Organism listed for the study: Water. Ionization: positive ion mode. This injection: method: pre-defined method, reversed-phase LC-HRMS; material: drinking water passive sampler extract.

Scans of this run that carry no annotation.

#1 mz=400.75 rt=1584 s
* 95.085 -> 127
* 184.885 -> 161
* 283.265 -> 239
* 311.290 -> 192
* 312.299 -> 142
* 327.077 -> 298
* 328.081 -> 129
* 369.124 -> 155
* 383.309 -> 124
* 383.320 -> 144
* 385.236 -> 1000
* 385.263 -> 119
* 386.228 -> 239
* 399.175 -> 129

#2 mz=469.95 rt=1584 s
* 164.920 -> 179
* 184.887 -> 161
* 327.080 -> 241
* 369.116 -> 198
* 383.133 -> 123
* 411.175 -> 131
* 439.197 -> 191
* 441.300 -> 1000
* 442.301 -> 294
* 443.196 -> 210
* 443.308 -> 147
* 443.335 -> 187
* 457.324 -> 263
* 459.178 -> 249

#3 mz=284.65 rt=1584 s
* 55.052 -> 643
* 57.068 -> 1000
* 57.071 -> 533
* 69.069 -> 282
* 71.085 -> 261
* 81.071 -> 276
* 88.073 -> 491
* 102.088 -> 392
* 201.045 -> 497
* 201.051 -> 352
* 250.964 -> 360
* 266.995 -> 372
* 279.087 -> 273
* 279.092 -> 353

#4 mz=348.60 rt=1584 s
* 57.067 -> 411
* 203.049 -> 370
* 210.106 -> 719
* 210.112 -> 1000
* 326.965 -> 911
* 327.069 -> 561
* 327.074 -> 727
* 327.080 -> 478
* 327.085 -> 352
* 327.966 -> 322
* 327.971 -> 378
* 328.961 -> 391
* 328.966 -> 283
* 340.384 -> 331

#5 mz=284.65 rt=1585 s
* 57.068 -> 1000
* 71.083 -> 356
* 83.082 -> 260
* 88.073 -> 373
* 88.076 -> 442
* 102.087 -> 373
* 102.090 -> 300
* 201.043 -> 518
* 201.047 -> 501
* 201.051 -> 325
* 250.962 -> 277
* 267.000 -> 286
* 279.087 -> 270
* 279.096 -> 289

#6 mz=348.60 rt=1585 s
* 57.069 -> 563
* 95.084 -> 310
* 109.099 -> 399
* 184.885 -> 310
* 210.102 -> 473
* 210.108 -> 1000
* 326.960 -> 655
* 326.968 -> 542
* 327.072 -> 569
* 327.077 -> 638
* 327.082 -> 569
* 327.966 -> 389
* 328.963 -> 396
* 340.394 -> 366

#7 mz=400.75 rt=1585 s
* 283.256 -> 192
* 283.260 -> 295
* 311.293 -> 275
* 327.077 -> 387
* 369.129 -> 172
* 383.331 -> 163
* 385.216 -> 199
* 385.233 -> 1000
* 385.241 -> 939
* 386.231 -> 241
* 386.236 -> 286
* 386.242 -> 305
* 386.247 -> 180
* 399.183 -> 165

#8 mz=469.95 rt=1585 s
* 89.057 -> 109
* 109.098 -> 130
* 327.077 -> 202
* 369.126 -> 205
* 383.136 -> 134
* 411.181 -> 145
* 439.197 -> 151
* 441.300 -> 1000
* 442.295 -> 285
* 443.196 -> 168
* 443.332 -> 197
* 453.214 -> 150
* 457.336 -> 208
* 459.181 -> 134

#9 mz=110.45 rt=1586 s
* 51.021 -> 243
* 55.053 -> 666
* 58.064 -> 358
* 62.927 -> 1000
* 64.926 -> 229
* 65.037 -> 396
* 67.052 -> 513
* 69.042 -> 163
* 77.037 -> 453
* 79.053 -> 499
* 80.971 -> 230
* 91.052 -> 490
* 93.042 -> 231
* 93.044 -> 244

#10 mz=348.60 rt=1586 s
* 57.068 -> 1000
* 99.116 -> 191
* 149.019 -> 255
* 149.022 -> 341
* 149.026 -> 307
* 210.108 -> 393
* 210.114 -> 314
* 326.958 -> 283
* 326.963 -> 411
* 327.074 -> 310
* 327.082 -> 258
* 327.087 -> 176
* 328.086 -> 178
* 328.963 -> 199

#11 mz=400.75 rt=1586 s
* 109.102 -> 114
* 164.917 -> 234
* 184.887 -> 194
* 283.258 -> 306
* 311.285 -> 133
* 311.300 -> 152
* 327.079 -> 455
* 328.088 -> 109
* 369.126 -> 152
* 383.326 -> 151
* 385.236 -> 1000
* 386.242 -> 265
* 386.932 -> 139
* 399.186 -> 137

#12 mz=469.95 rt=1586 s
* 57.067 -> 107
* 184.885 -> 110
* 327.077 -> 152
* 383.139 -> 124
* 411.172 -> 105
* 439.209 -> 129
* 441.300 -> 1000
* 442.295 -> 290
* 443.193 -> 141
* 443.204 -> 137
* 443.326 -> 134
* 457.320 -> 146
* 457.339 -> 163
* 459.181 -> 161

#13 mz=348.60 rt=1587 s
* 57.067 -> 444
* 83.085 -> 352
* 203.051 -> 345
* 210.108 -> 1000
* 326.953 -> 365
* 326.960 -> 688
* 326.966 -> 896
* 326.971 -> 795
* 327.077 -> 771
* 328.076 -> 455
* 328.083 -> 356
* 328.961 -> 346
* 340.392 -> 440
* 340.397 -> 345

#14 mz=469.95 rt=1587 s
* 133.085 -> 141
* 327.072 -> 138
* 327.085 -> 176
* 369.127 -> 140
* 383.139 -> 101
* 439.201 -> 121
* 440.216 -> 103
* 441.295 -> 1000
* 442.298 -> 277
* 443.193 -> 110
* 443.311 -> 107
* 443.335 -> 165
* 457.339 -> 198
* 459.178 -> 144

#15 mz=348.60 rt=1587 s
* 57.068 -> 631
* 81.067 -> 331
* 95.082 -> 316
* 164.919 -> 352
* 184.887 -> 361
* 210.108 -> 978
* 235.055 -> 324
* 326.955 -> 570
* 326.960 -> 878
* 326.966 -> 791
* 326.976 -> 521
* 327.075 -> 708
* 327.080 -> 1000
* 340.392 -> 393

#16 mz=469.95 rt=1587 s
* 57.068 -> 102
* 133.085 -> 180
* 327.080 -> 202
* 369.121 -> 177
* 411.170 -> 106
* 439.212 -> 130
* 441.301 -> 1000
* 442.298 -> 230
* 443.175 -> 95
* 443.199 -> 103
* 443.335 -> 158
* 457.327 -> 203
* 457.348 -> 137
* 459.172 -> 159

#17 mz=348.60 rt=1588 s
* 57.067 -> 401
* 57.071 -> 374
* 69.069 -> 402
* 81.067 -> 326
* 95.084 -> 366
* 210.106 -> 803
* 210.110 -> 1000
* 326.963 -> 865
* 326.970 -> 692
* 327.069 -> 541
* 327.074 -> 693
* 327.964 -> 411
* 328.951 -> 311
* 340.391 -> 546

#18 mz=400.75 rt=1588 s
* 57.067 -> 233
* 107.084 -> 154
* 109.099 -> 201
* 164.920 -> 297
* 184.889 -> 333
* 283.260 -> 294
* 287.129 -> 161
* 311.295 -> 310
* 327.077 -> 451
* 369.113 -> 170
* 383.331 -> 249
* 385.233 -> 1000
* 386.236 -> 260
* 399.175 -> 268

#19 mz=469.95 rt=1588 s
* 57.067 -> 119
* 184.887 -> 167
* 327.082 -> 163
* 369.118 -> 108
* 383.136 -> 168
* 439.209 -> 146
* 441.300 -> 1000
* 442.295 -> 289
* 443.207 -> 123
* 443.311 -> 122
* 443.326 -> 144
* 457.321 -> 148
* 457.339 -> 172
* 459.172 -> 132

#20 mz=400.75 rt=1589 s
* 95.082 -> 156
* 109.098 -> 178
* 184.887 -> 161
* 283.258 -> 158
* 283.263 -> 206
* 283.267 -> 218
* 311.290 -> 166
* 311.300 -> 146
* 327.077 -> 247
* 385.230 -> 979
* 385.236 -> 1000
* 386.239 -> 262
* 386.245 -> 226
* 399.177 -> 168

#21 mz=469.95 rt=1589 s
* 184.885 -> 92
* 327.072 -> 109
* 327.085 -> 153
* 383.144 -> 84
* 439.197 -> 123
* 441.300 -> 1000
* 442.298 -> 246
* 443.181 -> 82
* 443.204 -> 133
* 443.326 -> 113
* 443.343 -> 106
* 457.327 -> 130
* 457.345 -> 102
* 459.181 -> 123

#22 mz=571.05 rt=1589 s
* 184.892 -> 364
* 495.260 -> 305
* 513.389 -> 333
* 517.357 -> 313
* 522.594 -> 829
* 523.599 -> 534
* 531.246 -> 522
* 531.382 -> 372
* 533.277 -> 1000
* 534.285 -> 514
* 545.345 -> 314
* 545.424 -> 404
* 547.222 -> 305
* 547.255 -> 318

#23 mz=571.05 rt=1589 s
* 184.885 -> 364
* 522.597 -> 1000
* 523.361 -> 290
* 523.596 -> 331
* 531.252 -> 354
* 531.330 -> 260
* 531.395 -> 379
* 533.286 -> 923
* 534.282 -> 412
* 534.295 -> 268
* 545.345 -> 257
* 545.398 -> 317
* 547.215 -> 261
* 547.350 -> 263

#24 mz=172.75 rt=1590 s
* 55.053 -> 937
* 57.068 -> 429
* 62.928 -> 317
* 64.926 -> 162
* 67.053 -> 1000
* 77.036 -> 157
* 77.038 -> 251
* 79.053 -> 346
* 81.069 -> 280
* 91.052 -> 447
* 93.069 -> 218
* 105.068 -> 182
* 109.099 -> 310
* 119.083 -> 144

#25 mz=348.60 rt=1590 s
* 57.068 -> 475
* 57.070 -> 437
* 95.084 -> 351
* 210.108 -> 1000
* 210.112 -> 860
* 210.116 -> 423
* 326.965 -> 573
* 327.067 -> 354
* 327.077 -> 829
* 327.082 -> 747
* 328.963 -> 343
* 334.240 -> 381
* 338.341 -> 333
* 340.360 -> 440

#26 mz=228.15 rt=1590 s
* 55.053 -> 1000
* 57.069 -> 746
* 59.048 -> 398
* 67.053 -> 579
* 77.038 -> 491
* 79.052 -> 433
* 81.068 -> 447
* 88.076 -> 472
* 91.054 -> 345
* 95.082 -> 402
* 95.086 -> 348
* 215.123 -> 398
* 215.129 -> 363
* 226.096 -> 363

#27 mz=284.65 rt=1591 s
* 57.068 -> 1000
* 81.068 -> 242
* 83.084 -> 272
* 88.074 -> 327
* 102.088 -> 298
* 121.100 -> 299
* 201.043 -> 411
* 201.047 -> 411
* 201.051 -> 277
* 250.962 -> 256
* 250.968 -> 241
* 267.000 -> 317
* 279.087 -> 304
* 279.094 -> 351

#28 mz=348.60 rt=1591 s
* 57.067 -> 557
* 57.069 -> 502
* 57.071 -> 419
* 109.099 -> 383
* 184.885 -> 401
* 210.102 -> 514
* 210.106 -> 1000
* 326.960 -> 752
* 326.965 -> 598
* 326.970 -> 588
* 327.072 -> 637
* 327.079 -> 775
* 327.084 -> 600
* 327.961 -> 385

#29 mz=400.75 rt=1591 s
* 81.070 -> 301
* 109.098 -> 243
* 283.260 -> 450
* 283.265 -> 592
* 311.295 -> 278
* 327.069 -> 254
* 327.079 -> 296
* 383.328 -> 249
* 385.219 -> 308
* 385.230 -> 993
* 385.235 -> 1000
* 385.241 -> 733
* 385.246 -> 406
* 386.236 -> 304

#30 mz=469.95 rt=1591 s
* 164.920 -> 79
* 184.885 -> 128
* 315.161 -> 75
* 327.079 -> 150
* 383.139 -> 117
* 439.203 -> 173
* 441.297 -> 1000
* 442.303 -> 321
* 443.204 -> 118
* 443.305 -> 84
* 443.325 -> 124
* 457.326 -> 101
* 457.353 -> 116
* 459.177 -> 107

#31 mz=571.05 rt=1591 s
* 184.889 -> 310
* 200.860 -> 277
* 513.379 -> 242
* 517.331 -> 242
* 519.185 -> 307
* 522.603 -> 1000
* 523.602 -> 402
* 531.255 -> 356
* 531.378 -> 410
* 531.394 -> 233
* 533.273 -> 736
* 533.305 -> 241
* 534.288 -> 450
* 553.386 -> 254

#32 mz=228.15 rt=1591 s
* 55.052 -> 853
* 55.055 -> 567
* 57.069 -> 1000
* 67.052 -> 425
* 77.037 -> 696
* 79.052 -> 524
* 81.068 -> 914
* 95.082 -> 414
* 133.099 -> 387
* 191.001 -> 406
* 207.029 -> 530
* 207.033 -> 651
* 215.125 -> 524
* 215.129 -> 382

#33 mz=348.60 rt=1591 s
* 57.067 -> 433
* 57.069 -> 628
* 69.068 -> 375
* 184.887 -> 479
* 210.108 -> 956
* 326.965 -> 1000
* 326.973 -> 479
* 327.072 -> 584
* 327.079 -> 791
* 327.089 -> 490
* 327.961 -> 371
* 327.968 -> 439
* 340.389 -> 494
* 340.394 -> 344

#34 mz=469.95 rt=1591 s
* 184.885 -> 68
* 200.862 -> 67
* 327.077 -> 102
* 383.147 -> 77
* 439.203 -> 142
* 441.303 -> 1000
* 442.306 -> 286
* 443.198 -> 111
* 443.287 -> 66
* 443.322 -> 110
* 443.340 -> 88
* 457.323 -> 98
* 457.341 -> 120
* 459.180 -> 97

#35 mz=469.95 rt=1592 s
* 164.920 -> 123
* 327.077 -> 187
* 369.127 -> 132
* 383.139 -> 104
* 439.197 -> 196
* 441.300 -> 1000
* 441.330 -> 93
* 442.304 -> 289
* 443.205 -> 160
* 443.314 -> 116
* 443.332 -> 125
* 457.336 -> 145
* 457.363 -> 121
* 459.184 -> 132

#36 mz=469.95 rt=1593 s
* 184.885 -> 96
* 315.154 -> 69
* 327.077 -> 137
* 327.090 -> 101
* 369.129 -> 101
* 383.142 -> 93
* 439.209 -> 109
* 439.224 -> 73
* 441.297 -> 1000
* 442.301 -> 258
* 443.199 -> 102
* 443.341 -> 120
* 457.327 -> 122
* 459.178 -> 99

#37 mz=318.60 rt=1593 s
* 135.042 -> 670
* 135.047 -> 409
* 161.094 -> 1000
* 161.097 -> 958
* 311.300 -> 434
* 312.321 -> 727
* 312.326 -> 812
* 312.336 -> 673
* 312.346 -> 464
* 312.354 -> 767
* 312.359 -> 939
* 312.364 -> 812
* 312.368 -> 663
* 313.364 -> 468

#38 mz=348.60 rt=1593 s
* 57.069 -> 554
* 81.069 -> 376
* 95.084 -> 297
* 135.003 -> 309
* 184.889 -> 505
* 210.106 -> 1000
* 210.112 -> 683
* 326.965 -> 571
* 326.970 -> 528
* 327.064 -> 320
* 327.072 -> 367
* 327.077 -> 525
* 327.082 -> 482
* 327.963 -> 317

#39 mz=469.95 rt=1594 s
* 184.887 -> 94
* 327.079 -> 211
* 383.147 -> 112
* 411.163 -> 79
* 439.203 -> 110
* 441.303 -> 1000
* 442.300 -> 274
* 443.178 -> 85
* 443.198 -> 99
* 443.308 -> 82
* 443.337 -> 110
* 457.317 -> 96
* 457.359 -> 118
* 459.174 -> 137

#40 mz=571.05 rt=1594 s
* 184.885 -> 353
* 515.255 -> 322
* 522.594 -> 1000
* 523.602 -> 542
* 531.255 -> 572
* 531.323 -> 274
* 531.385 -> 296
* 533.273 -> 757
* 533.351 -> 285
* 534.288 -> 346
* 545.342 -> 297
* 547.225 -> 259
* 547.356 -> 255
* 553.390 -> 287

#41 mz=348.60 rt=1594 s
* 55.053 -> 307
* 57.068 -> 418
* 57.070 -> 401
* 69.068 -> 290
* 109.098 -> 315
* 184.885 -> 282
* 210.106 -> 1000
* 210.112 -> 707
* 326.965 -> 612
* 326.970 -> 572
* 326.975 -> 426
* 327.077 -> 751
* 327.084 -> 406
* 327.963 -> 326

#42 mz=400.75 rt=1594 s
* 57.068 -> 497
* 57.070 -> 344
* 71.084 -> 576
* 85.100 -> 235
* 149.020 -> 912
* 149.024 -> 1000
* 171.136 -> 519
* 283.260 -> 329
* 283.265 -> 304
* 311.293 -> 221
* 327.079 -> 354
* 327.087 -> 275
* 385.230 -> 427
* 385.238 -> 474

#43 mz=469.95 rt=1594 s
* 184.889 -> 122
* 327.079 -> 179
* 369.129 -> 76
* 383.141 -> 124
* 439.206 -> 172
* 441.300 -> 1000
* 442.303 -> 261
* 443.175 -> 84
* 443.204 -> 105
* 443.311 -> 124
* 443.328 -> 150
* 457.311 -> 84
* 458.351 -> 102
* 459.177 -> 141

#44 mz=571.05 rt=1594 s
* 133.081 -> 259
* 184.889 -> 346
* 495.275 -> 231
* 513.386 -> 299
* 515.251 -> 272
* 522.597 -> 1000
* 523.595 -> 310
* 531.249 -> 248
* 531.382 -> 240
* 531.401 -> 250
* 533.292 -> 562
* 533.344 -> 250
* 534.282 -> 247
* 547.356 -> 273

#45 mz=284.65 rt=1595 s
* 57.068 -> 1000
* 69.069 -> 374
* 71.083 -> 288
* 83.084 -> 320
* 88.074 -> 434
* 95.082 -> 297
* 102.089 -> 326
* 116.103 -> 264
* 201.037 -> 292
* 201.045 -> 467
* 250.968 -> 326
* 266.995 -> 302
* 279.091 -> 304
* 279.096 -> 352

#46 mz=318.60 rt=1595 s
* 57.031 -> 159
* 57.067 -> 284
* 71.084 -> 164
* 81.069 -> 133
* 109.096 -> 148
* 135.043 -> 426
* 161.095 -> 1000
* 232.075 -> 133
* 311.164 -> 179
* 311.295 -> 221
* 312.324 -> 618
* 312.356 -> 660
* 313.337 -> 189
* 313.364 -> 237

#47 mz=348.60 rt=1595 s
* 57.068 -> 731
* 73.046 -> 391
* 95.082 -> 427
* 95.085 -> 373
* 109.098 -> 343
* 184.889 -> 349
* 210.108 -> 1000
* 210.118 -> 334
* 326.963 -> 622
* 326.968 -> 848
* 327.072 -> 701
* 327.082 -> 519
* 340.389 -> 506
* 340.394 -> 399

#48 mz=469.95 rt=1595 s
* 57.068 -> 53
* 164.918 -> 56
* 184.885 -> 63
* 327.082 -> 159
* 369.124 -> 82
* 383.141 -> 100
* 439.200 -> 117
* 441.300 -> 1000
* 442.303 -> 257
* 443.201 -> 74
* 443.316 -> 76
* 455.269 -> 65
* 457.329 -> 89
* 459.186 -> 106

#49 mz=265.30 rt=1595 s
* 55.052 -> 146
* 57.067 -> 315
* 71.082 -> 95
* 71.086 -> 93
* 81.068 -> 85
* 88.074 -> 173
* 102.088 -> 110
* 256.262 -> 1000
* 256.269 -> 553
* 256.276 -> 235
* 256.280 -> 151
* 256.292 -> 84
* 257.259 -> 92
* 257.268 -> 157

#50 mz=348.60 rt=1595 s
* 57.067 -> 430
* 57.069 -> 612
* 95.084 -> 272
* 210.104 -> 570
* 210.110 -> 1000
* 326.957 -> 612
* 326.965 -> 902
* 327.077 -> 854
* 327.963 -> 308
* 327.968 -> 314
* 328.080 -> 281
* 328.963 -> 336
* 340.389 -> 414
* 340.396 -> 268

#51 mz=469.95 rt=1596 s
* 57.068 -> 73
* 184.892 -> 80
* 327.069 -> 101
* 327.079 -> 154
* 369.124 -> 73
* 383.136 -> 80
* 439.203 -> 103
* 441.297 -> 1000
* 442.306 -> 206
* 443.198 -> 75
* 443.305 -> 87
* 443.328 -> 88
* 457.335 -> 71
* 459.174 -> 78

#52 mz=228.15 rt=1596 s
* 55.052 -> 1000
* 57.068 -> 844
* 57.070 -> 698
* 67.053 -> 673
* 71.083 -> 487
* 77.036 -> 415
* 77.039 -> 732
* 79.052 -> 553
* 81.069 -> 505
* 88.074 -> 457
* 95.084 -> 614
* 191.001 -> 468
* 207.029 -> 428
* 215.125 -> 502

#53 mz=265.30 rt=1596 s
* 55.053 -> 122
* 57.068 -> 384
* 71.083 -> 112
* 81.071 -> 103
* 88.075 -> 183
* 102.088 -> 111
* 102.094 -> 109
* 158.153 -> 92
* 256.263 -> 1000
* 256.276 -> 250
* 256.287 -> 98
* 256.294 -> 89
* 256.299 -> 88
* 257.266 -> 206

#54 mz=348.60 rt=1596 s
* 57.068 -> 635
* 192.100 -> 382
* 210.100 -> 373
* 210.106 -> 929
* 210.110 -> 701
* 210.114 -> 708
* 326.965 -> 1000
* 326.976 -> 382
* 326.981 -> 397
* 327.075 -> 619
* 327.082 -> 467
* 327.087 -> 437
* 328.083 -> 421
* 328.966 -> 388

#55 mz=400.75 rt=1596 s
* 184.889 -> 221
* 184.893 -> 204
* 283.258 -> 307
* 283.267 -> 279
* 311.293 -> 216
* 327.072 -> 299
* 327.080 -> 417
* 369.124 -> 257
* 385.216 -> 229
* 385.236 -> 1000
* 385.244 -> 430
* 386.237 -> 210
* 386.245 -> 214
* 399.175 -> 234

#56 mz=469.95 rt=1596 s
* 184.887 -> 88
* 327.077 -> 201
* 369.127 -> 110
* 383.142 -> 119
* 439.200 -> 141
* 441.295 -> 1000
* 441.321 -> 103
* 442.307 -> 331
* 443.196 -> 95
* 443.308 -> 123
* 443.335 -> 112
* 457.321 -> 98
* 457.339 -> 119
* 459.172 -> 93

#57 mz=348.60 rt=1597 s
* 57.068 -> 422
* 95.084 -> 284
* 109.099 -> 291
* 184.885 -> 276
* 210.112 -> 527
* 326.960 -> 641
* 326.965 -> 604
* 326.976 -> 321
* 327.069 -> 477
* 327.077 -> 1000
* 327.087 -> 312
* 327.969 -> 270
* 328.959 -> 277
* 340.394 -> 270

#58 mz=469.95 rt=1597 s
* 164.922 -> 65
* 327.075 -> 183
* 369.124 -> 83
* 383.134 -> 90
* 411.172 -> 75
* 439.203 -> 89
* 439.215 -> 79
* 441.298 -> 1000
* 442.304 -> 320
* 443.184 -> 64
* 443.211 -> 68
* 443.314 -> 95
* 443.335 -> 68
* 459.184 -> 70

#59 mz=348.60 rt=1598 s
* 57.067 -> 405
* 57.069 -> 655
* 57.071 -> 340
* 109.098 -> 306
* 192.096 -> 308
* 203.053 -> 358
* 210.104 -> 679
* 210.108 -> 813
* 326.965 -> 811
* 327.074 -> 1000
* 327.082 -> 412
* 327.966 -> 357
* 331.205 -> 356
* 340.391 -> 307

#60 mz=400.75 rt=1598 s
* 57.068 -> 385
* 109.099 -> 260
* 283.256 -> 302
* 283.263 -> 646
* 283.270 -> 423
* 311.293 -> 357
* 311.300 -> 247
* 327.072 -> 510
* 327.080 -> 519
* 369.129 -> 248
* 385.230 -> 972
* 385.236 -> 1000
* 385.241 -> 860
* 399.180 -> 264

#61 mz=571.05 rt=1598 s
* 184.892 -> 219
* 515.264 -> 379
* 522.597 -> 1000
* 523.596 -> 313
* 531.233 -> 235
* 531.249 -> 240
* 531.269 -> 232
* 531.343 -> 232
* 531.388 -> 269
* 533.283 -> 526
* 533.296 -> 395
* 534.289 -> 217
* 545.345 -> 259
* 547.229 -> 272

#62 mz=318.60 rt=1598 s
* 57.069 -> 320
* 135.042 -> 521
* 135.045 -> 627
* 161.096 -> 1000
* 161.103 -> 249
* 311.164 -> 233
* 311.295 -> 248
* 312.322 -> 518
* 312.327 -> 954
* 312.334 -> 619
* 312.346 -> 522
* 312.356 -> 689
* 312.361 -> 988
* 313.359 -> 240

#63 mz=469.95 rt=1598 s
* 57.069 -> 71
* 184.891 -> 61
* 327.077 -> 153
* 369.121 -> 59
* 383.139 -> 74
* 439.194 -> 114
* 441.300 -> 1000
* 442.298 -> 287
* 443.175 -> 67
* 443.193 -> 71
* 443.305 -> 70
* 443.326 -> 117
* 457.333 -> 77
* 459.178 -> 113

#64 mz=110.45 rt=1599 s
* 51.022 -> 215
* 53.038 -> 131
* 55.053 -> 757
* 58.064 -> 308
* 62.927 -> 1000
* 64.926 -> 180
* 65.038 -> 347
* 67.053 -> 562
* 77.037 -> 420
* 79.052 -> 394
* 80.973 -> 176
* 81.068 -> 171
* 91.054 -> 453
* 93.044 -> 191

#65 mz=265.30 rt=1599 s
* 55.053 -> 97
* 57.068 -> 365
* 71.084 -> 140
* 88.071 -> 91
* 88.075 -> 123
* 102.091 -> 106
* 109.101 -> 110
* 256.262 -> 1000
* 256.271 -> 425
* 256.280 -> 126
* 256.289 -> 101
* 257.259 -> 111
* 257.263 -> 109
* 257.268 -> 121

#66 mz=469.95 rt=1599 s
* 184.885 -> 58
* 327.074 -> 115
* 327.084 -> 101
* 369.118 -> 63
* 383.136 -> 85
* 439.197 -> 146
* 440.204 -> 55
* 441.294 -> 1000
* 442.297 -> 278
* 443.195 -> 73
* 443.293 -> 78
* 443.325 -> 88
* 457.326 -> 66
* 459.177 -> 84

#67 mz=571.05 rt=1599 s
* 184.890 -> 241
* 495.266 -> 209
* 522.597 -> 1000
* 523.371 -> 216
* 523.599 -> 516
* 531.239 -> 303
* 531.252 -> 371
* 531.395 -> 211
* 533.280 -> 460
* 533.293 -> 583
* 534.282 -> 280
* 534.295 -> 269
* 545.352 -> 225
* 547.228 -> 224

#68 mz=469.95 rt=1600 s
* 184.887 -> 92
* 327.074 -> 162
* 369.121 -> 87
* 383.136 -> 114
* 439.200 -> 127
* 440.201 -> 61
* 441.297 -> 1000
* 442.300 -> 302
* 443.192 -> 105
* 443.213 -> 63
* 443.317 -> 126
* 443.340 -> 83
* 457.359 -> 72
* 459.177 -> 104

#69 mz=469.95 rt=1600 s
* 57.068 -> 52
* 95.082 -> 48
* 184.889 -> 77
* 315.154 -> 70
* 327.085 -> 124
* 328.073 -> 50
* 383.133 -> 97
* 439.200 -> 99
* 441.297 -> 1000
* 442.301 -> 218
* 443.210 -> 100
* 443.323 -> 152
* 457.327 -> 73
* 459.184 -> 66

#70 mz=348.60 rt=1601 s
* 57.068 -> 537
* 109.099 -> 386
* 121.099 -> 385
* 210.108 -> 1000
* 326.963 -> 738
* 326.968 -> 700
* 326.973 -> 571
* 326.981 -> 364
* 327.069 -> 413
* 327.074 -> 382
* 327.080 -> 864
* 327.966 -> 434
* 331.208 -> 448
* 340.391 -> 561

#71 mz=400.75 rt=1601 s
* 57.069 -> 600
* 109.099 -> 448
* 149.022 -> 412
* 283.253 -> 400
* 283.258 -> 517
* 283.265 -> 490
* 311.288 -> 457
* 311.295 -> 701
* 327.074 -> 630
* 327.087 -> 439
* 383.323 -> 392
* 385.230 -> 1000
* 385.236 -> 988
* 385.244 -> 519

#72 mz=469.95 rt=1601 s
* 57.068 -> 69
* 89.058 -> 208
* 133.083 -> 106
* 315.154 -> 75
* 327.082 -> 125
* 383.139 -> 82
* 439.203 -> 77
* 441.297 -> 1000
* 442.304 -> 257
* 443.207 -> 65
* 443.302 -> 120
* 443.332 -> 94
* 457.327 -> 88
* 459.178 -> 65

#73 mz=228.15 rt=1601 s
* 55.053 -> 994
* 57.069 -> 1000
* 67.054 -> 606
* 77.037 -> 550
* 79.052 -> 490
* 81.068 -> 591
* 88.073 -> 488
* 95.085 -> 551
* 111.042 -> 542
* 191.001 -> 554
* 207.029 -> 501
* 207.033 -> 588
* 215.123 -> 537
* 215.127 -> 513

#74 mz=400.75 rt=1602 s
* 109.098 -> 383
* 283.260 -> 528
* 283.267 -> 395
* 311.298 -> 362
* 327.077 -> 527
* 369.124 -> 320
* 383.320 -> 367
* 383.326 -> 394
* 385.222 -> 387
* 385.230 -> 926
* 385.236 -> 1000
* 385.293 -> 445
* 387.244 -> 339
* 399.183 -> 368

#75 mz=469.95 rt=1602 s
* 200.862 -> 66
* 315.156 -> 85
* 327.079 -> 121
* 383.133 -> 93
* 383.150 -> 98
* 439.209 -> 110
* 441.294 -> 1000
* 442.301 -> 322
* 443.195 -> 94
* 443.308 -> 180
* 457.332 -> 76
* 459.166 -> 63
* 459.181 -> 78
* 459.193 -> 74

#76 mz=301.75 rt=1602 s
* 55.052 -> 177
* 55.054 -> 199
* 57.067 -> 315
* 57.069 -> 307
* 69.068 -> 196
* 81.068 -> 188
* 91.050 -> 178
* 95.082 -> 186
* 121.099 -> 196
* 135.042 -> 562
* 161.096 -> 1000
* 161.099 -> 742
* 184.885 -> 220
* 297.275 -> 240

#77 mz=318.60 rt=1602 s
* 57.069 -> 335
* 71.083 -> 224
* 109.099 -> 179
* 135.040 -> 562
* 161.092 -> 1000
* 162.097 -> 216
* 232.070 -> 237
* 311.161 -> 348
* 311.298 -> 259
* 312.326 -> 997
* 312.359 -> 941
* 313.272 -> 229
* 313.325 -> 320
* 313.369 -> 219

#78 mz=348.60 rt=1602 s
* 57.067 -> 520
* 69.067 -> 381
* 121.097 -> 328
* 123.114 -> 304
* 184.885 -> 389
* 210.106 -> 816
* 210.110 -> 657
* 326.960 -> 920
* 326.968 -> 1000
* 327.067 -> 418
* 327.072 -> 410
* 327.077 -> 613
* 327.956 -> 370
* 340.391 -> 307

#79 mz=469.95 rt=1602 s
* 57.068 -> 59
* 184.887 -> 62
* 315.161 -> 88
* 327.077 -> 169
* 383.131 -> 77
* 383.147 -> 70
* 439.209 -> 114
* 441.294 -> 1000
* 442.295 -> 280
* 443.195 -> 65
* 443.311 -> 123
* 443.326 -> 108
* 457.341 -> 82
* 459.175 -> 113

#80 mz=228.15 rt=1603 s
* 55.053 -> 906
* 57.068 -> 1000
* 69.068 -> 579
* 77.037 -> 732
* 79.052 -> 518
* 81.068 -> 642
* 81.071 -> 477
* 88.074 -> 550
* 95.084 -> 479
* 105.067 -> 499
* 107.082 -> 468
* 207.029 -> 616
* 207.033 -> 683
* 215.127 -> 492

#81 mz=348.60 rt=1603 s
* 57.068 -> 542
* 133.096 -> 390
* 153.073 -> 473
* 184.889 -> 391
* 210.108 -> 987
* 210.114 -> 721
* 326.960 -> 650
* 326.965 -> 1000
* 326.973 -> 477
* 327.072 -> 552
* 327.080 -> 951
* 327.085 -> 530
* 331.211 -> 421
* 340.392 -> 396

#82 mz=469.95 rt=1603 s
* 57.068 -> 58
* 184.889 -> 94
* 200.864 -> 52
* 315.151 -> 84
* 327.075 -> 152
* 383.147 -> 113
* 439.203 -> 109
* 441.301 -> 1000
* 442.298 -> 282
* 443.184 -> 77
* 443.199 -> 101
* 443.308 -> 183
* 457.339 -> 79
* 459.175 -> 82

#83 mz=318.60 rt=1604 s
* 57.068 -> 502
* 71.083 -> 214
* 95.081 -> 198
* 109.098 -> 190
* 135.042 -> 722
* 161.094 -> 1000
* 162.095 -> 324
* 311.167 -> 302
* 311.288 -> 462
* 312.332 -> 825
* 312.359 -> 946
* 313.327 -> 256
* 313.340 -> 304
* 313.357 -> 231

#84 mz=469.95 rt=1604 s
* 57.068 -> 51
* 184.891 -> 47
* 315.151 -> 46
* 327.075 -> 109
* 383.139 -> 70
* 439.209 -> 87
* 441.298 -> 1000
* 441.327 -> 58
* 442.304 -> 236
* 443.196 -> 89
* 443.320 -> 156
* 444.323 -> 56
* 457.318 -> 51
* 459.178 -> 63

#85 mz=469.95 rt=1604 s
* 57.068 -> 52
* 315.154 -> 53
* 327.077 -> 124
* 383.136 -> 61
* 439.212 -> 98
* 441.301 -> 1000
* 442.301 -> 246
* 443.190 -> 68
* 443.311 -> 188
* 443.326 -> 156
* 444.311 -> 64
* 444.331 -> 56
* 457.351 -> 50
* 459.178 -> 63

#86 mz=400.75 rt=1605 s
* 71.083 -> 322
* 109.098 -> 358
* 164.919 -> 306
* 184.889 -> 385
* 283.256 -> 388
* 283.263 -> 555
* 311.288 -> 298
* 311.296 -> 296
* 311.300 -> 320
* 327.075 -> 497
* 327.080 -> 597
* 383.315 -> 317
* 385.233 -> 1000
* 385.241 -> 626

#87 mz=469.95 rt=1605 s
* 57.069 -> 54
* 184.885 -> 49
* 315.154 -> 52
* 327.075 -> 160
* 383.142 -> 126
* 384.146 -> 50
* 439.203 -> 89
* 441.298 -> 1000
* 442.298 -> 267
* 443.205 -> 65
* 443.314 -> 241
* 444.320 -> 69
* 457.333 -> 85
* 459.181 -> 105

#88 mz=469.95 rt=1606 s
* 109.099 -> 50
* 184.887 -> 54
* 315.154 -> 53
* 327.075 -> 143
* 383.142 -> 124
* 439.206 -> 111
* 441.301 -> 1000
* 442.304 -> 276
* 443.205 -> 68
* 443.311 -> 225
* 444.311 -> 70
* 457.330 -> 63
* 457.345 -> 58
* 459.187 -> 92

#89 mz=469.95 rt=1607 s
* 184.885 -> 49
* 315.156 -> 49
* 327.080 -> 94
* 383.147 -> 74
* 439.206 -> 83
* 440.213 -> 50
* 441.301 -> 1000
* 441.327 -> 53
* 442.301 -> 255
* 443.205 -> 50
* 443.311 -> 185
* 444.320 -> 90
* 457.336 -> 49
* 459.178 -> 63

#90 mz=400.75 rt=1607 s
* 57.069 -> 338
* 184.891 -> 364
* 283.258 -> 415
* 283.267 -> 448
* 311.298 -> 455
* 327.072 -> 433
* 327.077 -> 560
* 383.312 -> 340
* 383.323 -> 318
* 385.219 -> 390
* 385.227 -> 829
* 385.233 -> 1000
* 385.247 -> 332
* 386.929 -> 356

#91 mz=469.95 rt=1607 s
* 184.887 -> 58
* 327.075 -> 105
* 383.131 -> 76
* 383.142 -> 76
* 439.209 -> 95
* 440.213 -> 50
* 441.300 -> 1000
* 442.301 -> 293
* 443.199 -> 66
* 443.311 -> 186
* 444.314 -> 55
* 444.334 -> 63
* 457.333 -> 53
* 459.178 -> 64
